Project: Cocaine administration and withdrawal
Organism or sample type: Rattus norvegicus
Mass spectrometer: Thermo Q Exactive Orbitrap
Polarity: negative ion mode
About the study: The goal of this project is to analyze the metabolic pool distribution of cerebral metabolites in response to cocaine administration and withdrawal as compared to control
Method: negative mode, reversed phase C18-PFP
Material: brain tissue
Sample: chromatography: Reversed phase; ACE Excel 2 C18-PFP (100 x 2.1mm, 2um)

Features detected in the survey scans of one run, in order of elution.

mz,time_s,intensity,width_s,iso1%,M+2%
295.2,360,6.7e3,2,-,-
871.8,360,6.7e3,2,-,-
779.2,360,6.4e3,6,-,-
706.1,360,6.4e3,3,-,-
730.5,360,5.9e3,4,-,-
827.5,360,5.5e3,2,-,-
978.9,360,2.8e4,8,-,-
847.4,360,1.8e4,4,67,-
829.5,360,1.5e4,5,-,-
732.6,360,1.4e4,5,-,-
711.2,360,1.2e4,3,-,-
911.2,360,8.2e3,6,-,-
261.4,360,7.9e3,3,-,-
768.0,360,7.8e3,3,-,-
817.2,360,7.6e3,4,-,-
183.1,360,7.4e3,4,-,-
952.5,360,7.3e3,3,-,-
456.4,360,6.7e3,3,-,-
859.6,360,2.6e4,10,-,-
687.9,360,1.6e4,4,-,-
723.8,360,1.2e4,4,-,-
748.2,360,7.4e3,4,-,-
465.4,360,6.8e3,4,-,-
457.4,360,5.4e3,3,-,-
645.1,361,3.0e4,2,-,-
608.1,361,1.7e4,3,-,-
804.4,361,1.1e4,4,-,-
536.8,361,5.9e3,6,-,-
603.9,361,4.2e4,3,-,-
556.3,361,3.1e4,2,49,-
452.5,361,2.2e4,2,25,-
558.3,361,1.7e4,3,-,-
719.6,361,1.7e4,9,-,-
686.8,361,1.6e4,9,-,-
956.2,361,1.5e4,2,-,-
544.6,361,1.2e4,2,-,-
701.7,361,1.1e4,18,-,-
620.6,361,8.8e3,4,-,-
617.7,361,8.6e3,3,-,-
792.4,361,8.4e3,3,-,-
699.8,361,7.8e3,10,-,-
671.6,361,6.8e3,3,-,-
138.1,361,6.7e3,4,-,-
535.6,361,6.7e3,13,-,-
623.4,361,6.5e3,3,-,-
615.3,361,5.8e3,4,-,-
666.9,362,3.3e4,4,-,-
789.6,362,2.6e4,5,-,-
363.4,362,2.6e4,4,-,-
673.3,362,2.0e4,3,-,-
852.5,362,2.0e4,7,-,-
610.0,362,1.9e4,7,-,-
682.5,362,1.7e4,12,-,-
710.4,362,1.6e4,3,-,-
774.8,362,1.5e4,3,-,-
869.1,362,1.4e4,3,-,-
883.4,362,1.4e4,3,-,-
637.2,362,1.2e4,9,-,-
708.1,362,1.2e4,3,-,-
498.4,362,1.2e4,3,-,-
929.0,362,1.1e4,4,-,-
293.3,362,9.8e3,4,-,-
348.6,362,9.5e3,3,-,-
540.8,362,9.3e3,3,-,-
589.7,362,8.3e3,3,-,-
752.1,362,8.2e3,3,-,-
181.1,362,8.1e3,4,-,-
585.8,362,7.9e3,5,-,-
621.1,362,7.8e3,3,-,-
840.6,362,6.6e3,5,-,-
383.5,362,5.7e3,4,-,-
394.2,362,2.7e4,6,-,-
761.8,362,2.2e4,15,-,-
765.0,362,2.1e4,3,-,-
731.6,362,1.7e4,5,-,-
606.9,362,1.6e4,7,-,-
473.4,362,1.5e4,3,-,-
610.4,362,1.3e4,5,-,-
865.1,362,1.2e4,3,-,-
663.9,362,1.2e4,4,-,-
954.5,362,1.2e4,3,-,-
679.8,362,1.1e4,4,-,-
710.0,362,1.0e4,4,-,-
579.6,362,1.0e4,5,-,-
947.6,362,9.8e3,6,-,-
867.7,362,9.4e3,9,-,-
705.2,362,8.6e3,2,-,-
503.4,362,7.5e3,3,-,-
300.5,362,5.7e3,3,-,-
738.6,363,1.8e4,7,-,-
414.3,363,1.4e4,3,-,-
699.1,363,1.4e4,9,-,-
809.7,363,1.3e4,11,-,-
796.8,363,1.3e4,3,-,-
826.4,363,1.2e4,2,-,-
386.2,363,1.1e4,2,-,-
291.3,363,1.0e4,3,-,-
389.3,363,1.0e4,8,-,-
591.6,363,9.5e3,3,47,-
733.7,363,8.8e3,2,-,-
640.3,363,8.3e3,4,-,-
625.2,363,7.3e3,4,-,-
861.7,363,3.0e4,7,-,-
762.6,363,2.7e4,6,-,-
837.9,363,2.0e4,11,-,-
392.6,363,1.7e4,6,-,-
726.3,363,1.6e4,2,-,-
898.4,363,1.5e4,3,-,-
923.0,363,1.5e4,5,74,-
944.2,363,1.4e4,7,-,-
757.2,363,1.4e4,3,-,-
892.1,363,1.2e4,6,-,-
135.0,363,1.0e4,3,-,-
805.8,363,9.8e3,7,-,-
749.5,363,9.1e3,8,-,-
753.4,363,7.7e3,5,-,-
381.7,363,6.7e3,3,-,-
775.4,363,5.9e3,2,-,-
895.5,363,5.5e3,6,-,-
958.8,363,2.5e4,6,-,-
839.3,363,2.3e4,3,-,-
846.2,363,2.2e4,8,-,-
903.3,363,1.9e4,12,-,-
835.2,363,1.8e4,4,-,-
622.7,363,1.6e4,3,-,-
676.8,363,1.5e4,9,-,-
921.5,363,1.5e4,2,-,-
773.5,363,1.3e4,15,-,-
364.5,363,1.2e4,6,-,-
967.8,363,1.1e4,3,-,-
870.6,363,9.2e3,2,-,-
865.8,363,8.2e3,6,-,-
995.6,363,7.8e3,2,-,-
815.8,363,7.3e3,3,-,-
508.4,363,6.8e3,4,-,-
730.7,363,6.5e3,7,-,-
751.5,363,6.0e3,5,-,-
843.2,363,5.6e3,2,-,-
782.3,364,2.7e4,5,-,-
506.5,364,2.0e4,4,-,-
848.8,364,1.8e4,2,-,-
981.5,364,1.8e4,3,-,-
905.0,364,1.7e4,4,-,-
851.6,364,1.6e4,2,-,-
822.3,364,1.5e4,7,-,-
795.6,364,1.4e4,6,-,-
636.6,364,1.3e4,6,-,-
796.4,364,1.3e4,5,-,-
507.5,364,1.1e4,4,-,-
637.5,364,1.1e4,4,-,-
961.4,364,1.0e4,5,50,-
695.1,364,9.7e3,2,44,-
611.4,364,8.6e3,5,49,-
678.8,364,8.3e3,8,-,-
683.5,364,8.2e3,3,-,-
371.4,364,7.8e3,7,-,-
643.8,364,7.5e3,5,-,-
971.4,364,7.5e3,2,-,-
750.6,364,7.1e3,11,-,-
855.5,364,6.8e3,7,-,-
958.1,364,2.0e4,5,-,-
713.6,364,1.8e4,8,-,-
914.1,364,1.7e4,6,-,-
727.5,364,1.2e4,9,-,-
694.2,364,1.0e4,5,-,-
869.6,364,8.2e3,6,-,-
825.5,364,7.9e3,5,-,-
670.6,364,7.4e3,4,-,-
801.4,364,7.3e3,4,-,-
692.5,364,7.0e3,5,-,-
984.2,364,6.8e3,6,-,-
619.2,364,6.8e3,9,-,-
770.6,364,6.5e3,3,-,-
477.5,364,6.0e3,5,-,-
219.2,364,5.8e3,4,-,-
791.5,364,5.7e3,3,-,-
173.0,365,1.9e4,4,-,-
946.1,365,1.7e4,5,-,-
898.9,365,1.3e4,8,-,-
804.5,365,1.3e4,5,-,-
697.0,365,1.1e4,3,-,-
856.5,365,1.1e4,6,-,-
644.6,365,1.0e4,3,-,-
654.5,365,9.5e3,5,-,-
792.8,365,9.2e3,3,-,-
734.7,365,7.5e3,6,-,-
539.5,365,7.3e3,5,-,-
748.7,365,7.3e3,5,-,-
151.0,365,6.7e3,5,-,-
349.3,365,5.9e3,4,-,-
820.4,365,2.7e4,2,-,-
874.4,365,2.1e4,5,-,-
808.6,365,2.0e4,3,-,-
681.5,365,2.0e4,14,-,-
728.6,365,1.9e4,9,-,-
724.5,365,1.7e4,10,-,-
781.8,365,1.7e4,4,-,-
420.4,365,1.6e4,2,27,-
756.7,365,1.3e4,10,-,-
953.0,365,1.2e4,7,-,-
